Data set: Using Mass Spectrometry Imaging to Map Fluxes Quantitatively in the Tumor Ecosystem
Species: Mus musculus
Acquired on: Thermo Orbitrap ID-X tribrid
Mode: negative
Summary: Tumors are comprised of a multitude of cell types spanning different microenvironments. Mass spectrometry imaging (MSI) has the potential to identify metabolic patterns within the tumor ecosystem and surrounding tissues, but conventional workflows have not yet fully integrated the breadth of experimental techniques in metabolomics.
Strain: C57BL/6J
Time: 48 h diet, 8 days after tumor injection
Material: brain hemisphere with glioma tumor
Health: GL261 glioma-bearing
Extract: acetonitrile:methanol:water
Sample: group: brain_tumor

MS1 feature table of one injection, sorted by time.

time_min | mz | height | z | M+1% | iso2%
3.78 | 813.561 | 2.2e3 | - | - | -
3.81 | 172.958 | 3.0e4 | - | - | -
3.81 | 145.014 | 1.7e4 | - | - | -
3.81 | 71.014 | 1.2e4 | - | - | -
3.81 | 147.030 | 1.2e4 | - | - | -
3.81 | 408.312 | 1.1e4 | - | - | -
3.81 | 103.022 | 7.6e3 | - | - | -
3.81 | 99.926 | 7.2e3 | - | - | -
3.81 | 155.046 | 6.7e3 | - | - | -
3.81 | 199.170 | 6.1e3 | - | - | -
3.81 | 100.986 | 5.8e3 | - | - | -
3.81 | 232.925 | 4.5e3 | - | - | -
3.81 | 383.047 | 3.8e3 | - | - | -
3.81 | 79.030 | 3.7e3 | - | - | -
3.81 | 117.001 | 3.3e3 | - | - | -
3.81 | 185.155 | 2.7e3 | - | - | -
3.81 | 101.015 | 2.6e3 | - | - | -
3.81 | 89.043 | 2.3e3 | - | - | -
3.81 | 124.040 | 2.1e3 | - | - | -
3.84 | 78.959 | 1.5e4 | - | - | -
3.84 | 347.026 | 8.5e3 | - | - | -
3.84 | 276.932 | 6.3e3 | - | - | -
3.84 | 378.286 | 4.9e3 | - | - | -
3.84 | 365.036 | 4.7e3 | - | - | -
3.84 | 174.957 | 4.6e3 | - | - | -
3.84 | 173.957 | 3.9e3 | - | - | -
3.84 | 127.897 | 3.2e3 | - | - | -
3.84 | 156.042 | 3.2e3 | - | - | -
3.84 | 412.271 | 3.0e3 | - | - | -
3.84 | 717.378 | 2.4e3 | - | - | -
3.84 | 110.036 | 2.0e3 | - | - | -
3.86 | 151.024 | 2.2e4 | - | - | -
3.86 | 130.087 | 1.9e4 | - | - | -
3.86 | 717.693 | 1.1e4 | 3 | 136 | -
3.86 | 125.900 | 1.0e4 | - | - | -
3.86 | 108.020 | 1.0e4 | - | - | -
3.86 | 156.006 | 9.4e3 | - | - | -
3.86 | 708.012 | 7.3e3 | - | - | -
3.86 | 99.020 | 5.2e3 | - | - | -
3.86 | 707.675 | 3.5e3 | - | - | -
3.86 | 155.947 | 3.4e3 | - | - | -
3.86 | 714.368 | 3.0e3 | 3 | 104 | -
3.86 | 133.033 | 2.8e3 | - | - | -
3.86 | 719.381 | 2.8e3 | - | - | -
3.89 | 134.894 | 2.1e4 | - | - | -
3.89 | 178.072 | 1.8e4 | - | - | -
3.89 | 91.031 | 1.8e4 | - | - | -
3.89 | 92.022 | 8.4e3 | - | - | -
3.89 | 625.039 | 4.7e3 | - | - | -
3.89 | 516.319 | 4.2e3 | 1 | 37 | -
3.89 | 78.744 | 2.1e3 | - | - | -
3.92 | 128.035 | 1.5e4 | - | - | -
3.92 | 140.986 | 8.1e3 | - | - | -
3.92 | 99.926 | 6.6e3 | - | - | -
3.92 | 111.030 | 2.1e3 | - | - | -
3.95 | 155.039 | 2.9e4 | - | - | -
3.95 | 136.892 | 1.8e4 | - | - | -
3.95 | 108.020 | 1.7e4 | - | - | -
3.95 | 96.970 | 1.5e4 | - | - | -
3.95 | 125.899 | 7.1e3 | - | - | -
3.95 | 109.024 | 6.2e3 | - | - | -
3.95 | 717.045 | 2.9e3 | - | - | -
3.95 | 215.025 | 2.7e3 | - | - | -
3.98 | 226.993 | 2.0e4 | - | - | -
3.98 | 142.999 | 1.0e4 | - | - | -
3.98 | 147.030 | 8.8e3 | - | - | -
3.98 | 116.072 | 8.6e3 | - | - | -
3.98 | 156.043 | 7.6e3 | - | - | -
3.98 | 214.022 | 7.4e3 | - | - | -
3.98 | 204.088 | 6.8e3 | - | - | -
3.98 | 226.992 | 6.7e3 | - | - | -
3.98 | 135.895 | 6.1e3 | - | - | -
3.98 | 430.291 | 4.8e3 | - | - | -
3.98 | 117.929 | 3.6e3 | - | - | -
3.98 | 713.679 | 3.2e3 | 3 | 89 | -
3.98 | 144.103 | 2.8e3 | - | - | -
3.98 | 398.255 | 2.5e3 | - | - | -
3.98 | 264.109 | 2.4e3 | - | - | -
3.98 | 176.093 | 2.1e3 | - | - | -
4.01 | 130.086 | 3.9e4 | - | - | -
4.01 | 178.072 | 3.6e4 | 1 | 9 | -
4.01 | 152.996 | 1.0e4 | - | - | -
4.01 | 204.115 | 7.9e3 | - | - | -
4.01 | 160.098 | 6.1e3 | - | - | -
4.01 | 202.109 | 5.3e3 | - | - | -
4.01 | 266.116 | 5.3e3 | - | - | -
4.01 | 162.077 | 3.8e3 | - | - | -
4.01 | 158.118 | 3.6e3 | - | - | -
4.01 | 187.003 | 3.3e3 | - | - | -
4.01 | 74.025 | 3.1e3 | - | - | -
4.01 | 386.265 | 2.8e3 | - | - | -
4.01 | 625.289 | 2.2e3 | - | - | -
4.04 | 135.031 | 1.4e4 | - | - | -
4.04 | 132.868 | 6.8e3 | - | - | -
4.07 | 272.085 | 1.6e4 | - | - | -
4.07 | 98.967 | 1.2e4 | - | - | -
4.07 | 709.354 | 7.4e3 | - | - | -
4.07 | 160.125 | 7.4e3 | - | - | -
4.07 | 152.048 | 5.4e3 | - | - | -
4.10 | 229.003 | 7.7e3 | - | - | -
